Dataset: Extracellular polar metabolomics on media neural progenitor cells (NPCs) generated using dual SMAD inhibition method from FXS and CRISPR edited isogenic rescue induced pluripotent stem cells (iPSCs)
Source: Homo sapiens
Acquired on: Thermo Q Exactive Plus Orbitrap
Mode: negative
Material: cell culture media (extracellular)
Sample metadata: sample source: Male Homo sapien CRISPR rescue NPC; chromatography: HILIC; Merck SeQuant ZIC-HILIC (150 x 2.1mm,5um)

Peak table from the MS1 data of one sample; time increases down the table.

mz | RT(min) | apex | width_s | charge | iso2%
187.097 | 10.69 | 6.0e4 | 6 | - | -
75.007 | 10.71 | 6.3e5 | 19 | - | -
78.958 | 10.71 | 4.4e5 | 12 | - | -
120.065 | 10.71 | 4.0e5 | 12 | - | -
288.950 | 10.71 | 2.8e5 | 10 | - | -
103.998 | 10.71 | 8.5e4 | 44 | - | -
123.901 | 10.71 | 8.0e4 | 22 | - | -
544.847 | 10.71 | 5.8e4 | 17 | - | -
287.954 | 10.71 | 5.6e4 | 12 | - | -
142.980 | 10.73 | 3.4e5 | 9 | - | -
340.931 | 10.73 | 3.3e5 | 6 | 1 | 11
252.924 | 10.73 | 3.0e5 | 6 | - | -
562.857 | 10.73 | 1.8e5 | 4 | 1 | 21
418.908 | 10.73 | 1.4e5 | 6 | 1 | 19
135.011 | 10.73 | 1.3e5 | 10 | - | -
262.953 | 10.73 | 1.2e5 | 10 | - | -
388.892 | 10.73 | 1.0e5 | 6 | 1 | -
411.090 | 10.73 | 9.6e4 | 46 | 1 | -
474.843 | 10.73 | 9.3e4 | 4 | 1 | 21
132.029 | 10.73 | 8.2e4 | 16 | - | -
366.927 | 10.73 | 7.8e4 | 10 | 1 | -
466.869 | 10.73 | 7.6e4 | 17 | 1 | -
229.963 | 10.73 | 7.1e4 | 6 | - | -
484.880 | 10.74 | 6.1e5 | 6 | 1 | 18
234.913 | 10.74 | 3.4e5 | 6 | - | -
297.153 | 10.74 | 3.0e5 | 20 | - | -
312.172 | 10.74 | 1.4e5 | 23 | 1 | -
336.899 | 10.74 | 1.4e5 | 5 | 1 | 13
499.150 | 10.74 | 9.8e4 | 20 | 1 | -
485.134 | 10.74 | 8.8e4 | 29 | 1 | -
396.865 | 10.74 | 8.1e4 | 9 | 1 | -
330.902 | 10.74 | 6.4e4 | 6 | - | -
137.939 | 10.76 | 6.7e5 | 7 | - | -
410.946 | 10.76 | 6.2e5 | 3 | 1 | -
174.946 | 10.76 | 5.2e5 | 9 | - | -
312.891 | 10.76 | 1.7e5 | 4 | - | -
488.924 | 10.76 | 1.1e5 | 4 | - | -
109.941 | 10.76 | 7.9e4 | 6 | - | -
258.921 | 10.76 | 6.2e4 | 27 | - | -
126.018 | 10.76 | 6.2e4 | 11 | - | -
236.980 | 10.76 | 5.6e4 | 6 | - | -
426.880 | 10.76 | 2.2e5 | 4 | 1 | 14
248.080 | 10.76 | 1.2e5 | 7 | 2 | -
314.958 | 10.76 | 8.8e4 | 6 | - | -
75.007 | 10.78 | 6.5e5 | 6 | - | -
91.029 | 10.78 | 6.1e5 | 6 | - | -
79.956 | 10.78 | 2.7e5 | 6 | - | -
272.922 | 10.78 | 1.0e5 | 7 | - | -
274.897 | 10.78 | 9.8e4 | 5 | - | -
143.070 | 10.78 | 9.7e4 | 149 | - | -
178.072 | 10.78 | 9.4e4 | 10 | - | -
408.870 | 10.78 | 9.2e4 | 4 | 1 | -
216.918 | 10.78 | 6.1e4 | 6 | - | -
254.911 | 10.79 | 4.2e5 | 15 | - | -
611.145 | 10.79 | 6.8e4 | 13 | 1 | -
352.959 | 10.80 | 3.7e5 | 13 | 1 | -
96.964 | 10.80 | 1.2e5 | 6 | - | -
137.023 | 10.80 | 9.7e4 | 264 | - | -
114.027 | 10.80 | 5.7e4 | 9 | - | -
94.992 | 10.83 | 2.9e5 | 7 | - | -
96.949 | 10.83 | 2.3e5 | 7 | - | -
96.950 | 10.83 | 1.9e5 | 9 | - | -
94.976 | 10.83 | 1.8e5 | 10 | - | -
97.963 | 10.83 | 1.8e5 | 14 | - | -
136.939 | 10.83 | 7.9e4 | 11 | - | -
163.049 | 10.83 | 7.9e4 | 7 | - | -
117.054 | 10.83 | 7.3e4 | 42 | - | -
79.956 | 10.85 | 6.4e5 | 6 | - | -
133.051 | 10.85 | 5.4e5 | 16 | - | -
156.926 | 10.85 | 4.1e5 | 11 | - | -
118.941 | 10.85 | 3.4e5 | 19 | - | -
176.941 | 10.85 | 2.2e5 | 11 | - | -
314.862 | 10.85 | 2.0e5 | 10 | - | -
146.054 | 10.85 | 1.7e5 | 4 | - | -
174.066 | 10.85 | 1.6e5 | 9 | - | -
107.037 | 10.85 | 1.4e5 | 6 | - | -
72.992 | 10.85 | 1.2e5 | 9 | - | -
140.965 | 10.85 | 1.0e5 | 9 | - | -
182.046 | 10.85 | 8.7e4 | 6 | - | -
147.055 | 10.85 | 8.1e4 | 7 | - | -
132.038 | 10.85 | 8.0e4 | 9 | - | -
232.874 | 10.85 | 7.9e4 | 7 | - | -
122.043 | 10.85 | 7.2e4 | 13 | - | -
434.813 | 10.85 | 7.1e4 | 9 | 1 | -
100.959 | 10.85 | 7.0e4 | 6 | - | -
268.095 | 10.85 | 6.5e4 | 4 | - | -
254.904 | 10.85 | 5.8e4 | 13 | - | -
254.894 | 10.86 | 2.2e5 | 8 | - | -
93.033 | 10.88 | 5.6e5 | 14 | - | -
176.916 | 10.88 | 2.2e5 | 9 | - | -
195.926 | 10.88 | 2.2e5 | 9 | - | -
330.842 | 10.88 | 1.3e5 | 10 | - | -
218.905 | 10.88 | 1.2e5 | 11 | - | -
456.808 | 10.88 | 8.7e4 | 9 | - | -
141.066 | 10.88 | 6.7e4 | 23 | - | -
103.998 | 10.88 | 6.3e4 | 10 | - | -
450.791 | 10.88 | 6.0e4 | 10 | - | -
236.883 | 10.88 | 3.4e5 | 7 | - | -
238.879 | 10.88 | 7.2e4 | 10 | - | -
336.859 | 10.90 | 2.3e5 | 11 | - | -
94.976 | 10.90 | 2.0e5 | 10 | - | -
152.917 | 10.90 | 1.1e5 | 11 | - | -
167.057 | 10.90 | 7.1e4 | 36 | - | -
152.034 | 10.90 | 7.0e4 | 7 | - | -
94.973 | 10.90 | 6.8e4 | 6 | - | -
118.008 | 10.90 | 6.7e4 | 16 | - | -
356.889 | 10.90 | 5.7e4 | 14 | 1 | -
107.043 | 10.92 | 5.1e5 | 30 | - | -
94.003 | 10.92 | 3.3e5 | 13 | - | -
135.030 | 10.92 | 2.9e5 | 13 | - | -
135.055 | 10.92 | 2.6e5 | 88 | - | -
123.019 | 10.92 | 2.2e5 | 30 | - | -
226.073 | 10.92 | 1.6e5 | 4 | - | -
74.992 | 10.92 | 1.6e5 | 9 | - | -
98.035 | 10.92 | 1.4e5 | 14 | - | -
174.041 | 10.92 | 1.3e5 | 6 | - | -
218.944 | 10.92 | 1.2e5 | 9 | - | -
165.066 | 10.92 | 9.2e4 | 16 | - | -
249.089 | 10.92 | 6.3e4 | 4 | - | -
253.121 | 10.92 | 6.1e4 | 4 | - | -
233.068 | 10.92 | 5.9e4 | 4 | - | -
294.993 | 10.92 | 5.9e4 | 14 | - | -
180.033 | 10.92 | 5.6e4 | 6 | - | -
253.914 | 10.95 | 4.4e5 | 15 | 1 | 8
238.891 | 10.95 | 9.5e4 | 7 | - | -
92.974 | 10.95 | 8.4e4 | 30 | - | -
164.071 | 10.95 | 7.8e4 | 53 | - | -
260.873 | 10.95 | 6.6e4 | 7 | - | -
452.877 | 10.95 | 6.4e4 | 9 | - | -
152.001 | 10.97 | 5.9e5 | 198 | - | -
272.922 | 10.97 | 1.5e5 | 4 | - | -
271.925 | 10.97 | 1.3e5 | 9 | - | -
78.973 | 10.97 | 7.1e4 | 52 | - | -
330.892 | 10.98 | 4.4e5 | 6 | 1 | 16
579.208 | 10.98 | 7.2e4 | 27 | - | -
174.946 | 11.00 | 6.1e5 | 12 | - | -
78.958 | 11.00 | 5.1e5 | 7 | - | -
213.089 | 11.00 | 3.0e5 | 25 | - | -
201.078 | 11.00 | 2.9e5 | 25 | - | -
116.024 | 11.00 | 2.7e5 | 35 | - | -
212.094 | 11.00 | 2.4e5 | 25 | - | -
120.019 | 11.00 | 2.1e5 | 30 | - | -
196.062 | 11.00 | 2.1e5 | 33 | - | -
192.022 | 11.00 | 2.1e5 | 22 | - | -
228.089 | 11.00 | 1.9e5 | 3 | - | -
243.100 | 11.00 | 1.8e5 | 4 | - | -
248.080 | 11.00 | 1.7e5 | 7 | 2 | -
199.073 | 11.00 | 1.7e5 | 23 | - | -
164.082 | 11.00 | 1.6e5 | 19 | - | -
162.078 | 11.00 | 1.6e5 | 78 | - | -
173.008 | 11.00 | 1.6e5 | 13 | - | -
230.104 | 11.00 | 1.5e5 | 3 | - | -
239.105 | 11.00 | 1.5e5 | 3 | - | -
241.084 | 11.00 | 1.5e5 | 3 | - | -
189.040 | 11.00 | 1.4e5 | 12 | - | -
76.003 | 11.00 | 1.4e5 | 17 | - | -
109.941 | 11.00 | 1.4e5 | 10 | - | -
226.073 | 11.00 | 1.3e5 | 3 | - | -
203.093 | 11.00 | 1.3e5 | 23 | - | -
180.077 | 11.00 | 1.3e5 | 13 | - | -
229.084 | 11.00 | 1.2e5 | 10 | - | -
153.981 | 11.00 | 1.1e5 | 9 | - | -
139.937 | 11.00 | 1.1e5 | 6 | - | -
255.100 | 11.00 | 1.1e5 | 7 | - | -
408.870 | 11.00 | 1.0e5 | 6 | 1 | -
224.094 | 11.00 | 9.5e4 | 22 | - | -
246.099 | 11.00 | 8.2e4 | 4 | - | -
227.068 | 11.00 | 8.0e4 | 6 | - | -
122.071 | 11.00 | 7.8e4 | 7 | - | -
238.073 | 11.00 | 7.7e4 | 4 | - | -
231.088 | 11.00 | 7.4e4 | 4 | - | -
266.116 | 11.00 | 7.3e4 | 4 | - | -
254.105 | 11.00 | 6.5e4 | 10 | - | -
238.084 | 11.00 | 6.4e4 | 9 | - | -
259.095 | 11.00 | 6.4e4 | 4 | - | -
250.085 | 11.00 | 6.3e4 | 4 | - | -
267.100 | 11.00 | 6.2e4 | 39 | - | -
257.079 | 11.00 | 6.1e4 | 4 | - | -
141.029 | 11.00 | 6.0e4 | 9 | - | -
221.067 | 11.00 | 5.9e4 | 4 | - | -
226.109 | 11.00 | 5.8e4 | 10 | - | -
226.084 | 11.00 | 5.6e4 | 4 | - | -
410.946 | 11.00 | 5.2e5 | 4 | 1 | -
234.914 | 11.00 | 3.8e5 | 6 | - | -
297.153 | 11.00 | 3.8e5 | 25 | 1 | 4
339.200 | 11.00 | 3.2e5 | 81 | 1 | 4
426.880 | 11.00 | 2.8e5 | 5 | 1 | 25
255.995 | 11.00 | 2.7e5 | 7 | - | -
323.099 | 11.00 | 1.1e5 | 6 | - | -
93.033 | 11.02 | 5.6e5 | 13 | - | -
252.924 | 11.02 | 3.4e5 | 7 | - | -
312.892 | 11.02 | 2.0e5 | 6 | - | -
124.006 | 11.02 | 1.7e5 | 69 | - | -
336.899 | 11.02 | 1.5e5 | 7 | 1 | 13
135.011 | 11.02 | 1.3e5 | 29 | - | -
485.134 | 11.02 | 1.2e5 | 10 | 1 | -
330.902 | 11.02 | 1.2e5 | 4 | - | -
396.865 | 11.02 | 9.5e4 | 8 | 1 | -
488.924 | 11.02 | 8.6e4 | 4 | - | -
314.889 | 11.02 | 6.2e4 | 9 | - | -
562.858 | 11.02 | 2.6e5 | 7 | 1 | 26
499.150 | 11.02 | 9.4e4 | 20 | 1 | 13
474.843 | 11.02 | 8.9e4 | 9 | 1 | 26
210.931 | 11.04 | 3.3e5 | 82 | - | -
466.869 | 11.04 | 1.3e5 | 7 | - | -
411.090 | 11.04 | 1.2e5 | 18 | - | -
190.061 | 11.04 | 9.7e4 | 17 | - | -
640.835 | 11.04 | 7.7e4 | 10 | 1 | 33
174.041 | 11.04 | 6.1e4 | 10 | - | -
184.937 | 11.04 | 6.0e4 | 6 | - | -
544.847 | 11.05 | 8.3e4 | 14 | 1 | 21
427.136 | 11.05 | 6.1e4 | 10 | 1 | -
115.002 | 11.07 | 5.3e5 | 113 | - | -
94.976 | 11.07 | 2.1e5 | 9 | - | -
74.992 | 11.07 | 1.6e5 | 14 | - | -
172.949 | 11.07 | 1.1e5 | 6 | - | -
94.950 | 11.07 | 8.2e4 | 101 | - | -
166.050 | 11.07 | 7.2e4 | 47 | - | -
150.041 | 11.07 | 6.6e4 | 22 | - | -
170.081 | 11.07 | 5.7e4 | 9 | - | -
225.089 | 11.09 | 2.1e5 | 13 | - | -
200.057 | 11.09 | 1.9e5 | 26 | - | -
158.035 | 11.09 | 1.6e5 | 19 | - | -
176.082 | 11.09 | 1.0e5 | 13 | - | -
251.105 | 11.09 | 9.1e4 | 11 | - | -
282.111 | 11.09 | 8.3e4 | 19 | - | -
269.116 | 11.09 | 8.3e4 | 13 | - | -
167.057 | 11.09 | 7.4e4 | 6 | - | -
134.959 | 11.09 | 7.3e4 | 19 | - | -
218.104 | 11.09 | 7.1e4 | 19 | - | -
157.013 | 11.09 | 6.0e4 | 10 | - | -
430.836 | 11.12 | 8.5e4 | 84 | - | -
118.021 | 11.12 | 5.8e4 | 9 | - | -
286.912 | 11.14 | 4.0e5 | 81 | - | -
311.902 | 11.14 | 2.7e5 | 87 | - | -
175.024 | 11.14 | 2.3e5 | 20 | - | -
94.976 | 11.14 | 1.7e5 | 12 | - | -
352.858 | 11.14 | 8.3e4 | 56 | - | -
372.866 | 11.14 | 7.9e4 | 84 | 1 | -
281.108 | 11.14 | 7.5e4 | 22 | - | -
193.090 | 11.14 | 6.8e4 | 30 | - | -
287.912 | 11.16 | 6.6e4 | 79 | - | -
258.921 | 11.16 | 6.3e4 | 81 | - | -
370.869 | 11.19 | 4.4e5 | 87 | - | -
288.909 | 11.19 | 1.9e5 | 81 | - | -
134.972 | 11.19 | 1.1e5 | 82 | - | -
118.050 | 11.19 | 1.0e5 | 75 | - | -
188.093 | 11.19 | 7.4e4 | 13 | - | -
149.071 | 11.19 | 5.7e4 | 7 | - | -
134.071 | 11.21 | 2.0e5 | 29 | - | -
135.030 | 11.21 | 2.0e5 | 16 | - | -
137.046 | 11.21 | 1.1e5 | 9 | - | -
139.039 | 11.21 | 8.0e4 | 99 | - | -
96.044 | 11.21 | 6.8e4 | 10 | - | -
219.088 | 11.21 | 6.5e4 | 7 | - | -
160.070 | 11.21 | 6.2e4 | 9 | - | -
232.937 | 11.21 | 5.9e4 | 4 | - | -
133.051 | 11.24 | 6.4e5 | 6 | - | -
75.007 | 11.24 | 5.9e5 | 14 | - | -
81.044 | 11.24 | 4.7e5 | 9 | - | -
78.958 | 11.24 | 4.6e5 | 13 | - | -
293.891 | 11.24 | 3.6e5 | 87 | - | -
94.003 | 11.24 | 2.3e5 | 9 | - | -
111.055 | 11.24 | 1.6e5 | 9 | - | -
138.030 | 11.24 | 1.5e5 | 27 | - | -
140.045 | 11.24 | 1.4e5 | 9 | - | -
135.019 | 11.24 | 1.4e5 | 7 | - | -
158.071 | 11.24 | 1.3e5 | 23 | - | -
104.024 | 11.24 | 1.2e5 | 9 | - | -
191.093 | 11.24 | 1.2e5 | 26 | - | -
172.950 | 11.24 | 1.1e5 | 6 | - | -
263.041 | 11.24 | 1.0e5 | 19 | - | -
162.030 | 11.24 | 9.3e4 | 19 | - | -
155.045 | 11.24 | 8.4e4 | 22 | - | -
84.019 | 11.24 | 8.2e4 | 6 | - | -
126.030 | 11.24 | 8.0e4 | 6 | - | -
117.055 | 11.24 | 7.8e4 | 43 | - | -
100.003 | 11.24 | 7.8e4 | 6 | - | -
117.045 | 11.24 | 7.7e4 | 10 | - | -
141.066 | 11.24 | 6.8e4 | 19 | - | -
162.959 | 11.24 | 6.5e4 | 17 | - | -
180.077 | 11.24 | 6.5e4 | 9 | - | -
168.041 | 11.24 | 6.1e4 | 7 | - | -
88.987 | 11.24 | 6.0e4 | 13 | - | -
151.062 | 11.26 | 1.2e5 | 17 | - | -
218.068 | 11.26 | 8.6e4 | 16 | - | -
126.019 | 11.26 | 8.0e4 | 7 | - | -
172.070 | 11.26 | 7.4e4 | 9 | - | -
166.050 | 11.26 | 7.0e4 | 9 | - | -
137.071 | 11.26 | 6.3e4 | 17 | - | -
138.055 | 11.26 | 5.6e4 | 13 | - | -
294.888 | 11.29 | 2.6e5 | 87 | - | -
364.890 | 11.29 | 1.0e5 | 79 | - | -
163.049 | 11.29 | 6.4e4 | 10 | - | -
136.935 | 11.29 | 6.4e4 | 20 | - | -
133.050 | 11.31 | 4.7e5 | 6 | - | -
172.969 | 11.31 | 1.5e5 | 46 | - | -
95.012 | 11.31 | 9.4e4 | 35 | - | -
232.937 | 11.31 | 6.8e4 | 17 | - | -
109.941 | 11.31 | 5.6e4 | 14 | - | -
93.033 | 11.33 | 5.2e5 | 13 | - | -
154.964 | 11.33 | 9.7e4 | 13 | - | -
234.933 | 11.33 | 6.2e4 | 4 | - | -
196.928 | 11.33 | 5.6e4 | 17 | - | -
74.992 | 11.36 | 1.8e5 | 39 | - | -
115.050 | 11.36 | 6.0e4 | 12 | - | -
120.995 | 11.36 | 5.8e4 | 10 | - | -
194.939 | 11.38 | 2.3e5 | 110 | - | -
133.051 | 11.41 | 4.9e5 | 7 | - | -
94.976 | 11.41 | 1.9e5 | 12 | - | -
172.051 | 11.41 | 9.2e4 | 9 | - | -
136.014 | 11.41 | 6.0e4 | 14 | - | -
130.035 | 11.41 | 5.8e4 | 6 | - | -
170.046 | 11.43 | 8.4e4 | 14 | - | -
126.019 | 11.43 | 7.9e4 | 16 | - | -
219.088 | 11.43 | 6.9e4 | 13 | - | -
228.915 | 11.43 | 5.9e4 | 71 | - | -
79.956 | 11.43 | 5.8e4 | 7 | - | -
115.014 | 11.43 | 5.6e4 | 9 | - | -
131.081 | 11.45 | 9.9e4 | 20 | - | -
180.066 | 11.45 | 5.7e4 | 6 | - | -
115.029 | 11.48 | 7.5e4 | 9 | - | -
220.084 | 11.48 | 5.7e4 | 7 | - | -
162.959 | 11.50 | 7.4e4 | 56 | - | -
150.041 | 11.50 | 6.3e4 | 20 | - | -
185.154 | 11.50 | 6.1e4 | 30 | - | -
158.126 | 11.53 | 5.7e4 | 25 | - | -
184.937 | 11.53 | 5.7e4 | 10 | - | -
172.964 | 11.55 | 1.2e5 | 20 | - | -
94.976 | 11.60 | 1.9e5 | 16 | - | -
175.953 | 11.60 | 8.0e4 | 170 | - | -
150.041 | 11.62 | 6.2e4 | 92 | - | -
133.040 | 11.67 | 2.9e5 | 45 | - | -
158.046 | 11.67 | 2.4e5 | 27 | - | -
213.089 | 11.67 | 1.9e5 | 43 | - | -
199.062 | 11.67 | 1.4e5 | 29 | - | -
172.969 | 11.67 | 1.3e5 | 7 | - | -
169.051 | 11.67 | 1.3e5 | 43 | - | -
155.035 | 11.67 | 1.2e5 | 27 | - | -
211.073 | 11.67 | 1.2e5 | 43 | - | -
158.071 | 11.67 | 1.1e5 | 48 | - | -
213.078 | 11.67 | 9.8e4 | 45 | - | -
182.046 | 11.67 | 9.4e4 | 42 | - | -
190.062 | 11.67 | 7.9e4 | 42 | - | -
117.045 | 11.67 | 7.8e4 | 52 | - | -
218.068 | 11.67 | 7.6e4 | 22 | - | -
144.019 | 11.67 | 6.8e4 | 22 | - | -
219.088 | 11.67 | 6.6e4 | 10 | - | -
187.073 | 11.67 | 6.1e4 | 6 | - | -
220.084 | 11.67 | 5.7e4 | 10 | - | -
171.067 | 11.69 | 6.8e5 | 45 | 1 | -
90.008 | 11.69 | 6.6e5 | 43 | - | -
159.067 | 11.69 | 6.6e5 | 43 | - | -
105.045 | 11.69 | 5.7e5 | 46 | - | -
186.078 | 11.69 | 4.8e5 | 46 | - | -
147.067 | 11.69 | 4.6e5 | 43 | - | -
93.008 | 11.69 | 4.6e5 | 27 | - | -
172.062 | 11.69 | 3.8e5 | 43 | - | -
187.062 | 11.69 | 3.6e5 | 43 | - | -
173.046 | 11.69 | 3.3e5 | 43 | - | -
160.051 | 11.69 | 3.1e5 | 43 | - | -
144.056 | 11.69 | 2.8e5 | 46 | - | -
146.035 | 11.69 | 2.8e5 | 43 | - | -
198.078 | 11.69 | 2.7e5 | 45 | - | -
177.077 | 11.69 | 2.7e5 | 46 | - | -
190.073 | 11.69 | 2.7e5 | 77 | - | -
214.073 | 11.69 | 2.4e5 | 27 | - | -
146.071 | 11.69 | 2.4e5 | 46 | - | -
173.082 | 11.69 | 2.4e5 | 29 | - | -
184.062 | 11.69 | 2.4e5 | 43 | - | -
116.024 | 11.69 | 2.3e5 | 43 | - | -
164.046 | 11.69 | 2.2e5 | 45 | - | -
188.057 | 11.69 | 2.1e5 | 17 | - | -
174.066 | 11.69 | 2.0e5 | 42 | - | -
120.019 | 11.69 | 1.8e5 | 29 | - | -
89.013 | 11.69 | 1.8e5 | 13 | - | -
225.089 | 11.69 | 1.8e5 | 45 | - | -
185.082 | 11.69 | 1.6e5 | 45 | - | -
200.094 | 11.69 | 1.6e5 | 77 | - | -
183.067 | 11.69 | 1.5e5 | 46 | - | -
158.035 | 11.69 | 1.5e5 | 27 | - | -
147.030 | 11.69 | 1.5e5 | 14 | - | -
156.056 | 11.69 | 1.5e5 | 26 | - | -
146.054 | 11.69 | 1.4e5 | 35 | - | -
199.073 | 11.69 | 1.4e5 | 27 | - | -
205.073 | 11.69 | 1.3e5 | 43 | - | -
172.949 | 11.69 | 1.2e5 | 12 | - | -
177.041 | 11.69 | 1.2e5 | 40 | - | -
142.040 | 11.69 | 1.2e5 | 29 | - | -
185.046 | 11.69 | 1.2e5 | 45 | - | -
176.046 | 11.69 | 1.2e5 | 27 | - | -
165.077 | 11.69 | 1.2e5 | 33 | - | -
204.088 | 11.69 | 1.2e5 | 66 | - | -
203.057 | 11.69 | 1.1e5 | 43 | - | -
162.030 | 11.69 | 1.1e5 | 43 | - | -
104.024 | 11.69 | 9.7e4 | 20 | - | -
170.046 | 11.69 | 9.7e4 | 26 | - | -
217.073 | 11.69 | 9.2e4 | 33 | - | -
212.057 | 11.69 | 9.2e4 | 26 | - | -
253.084 | 11.69 | 8.7e4 | 46 | - | -
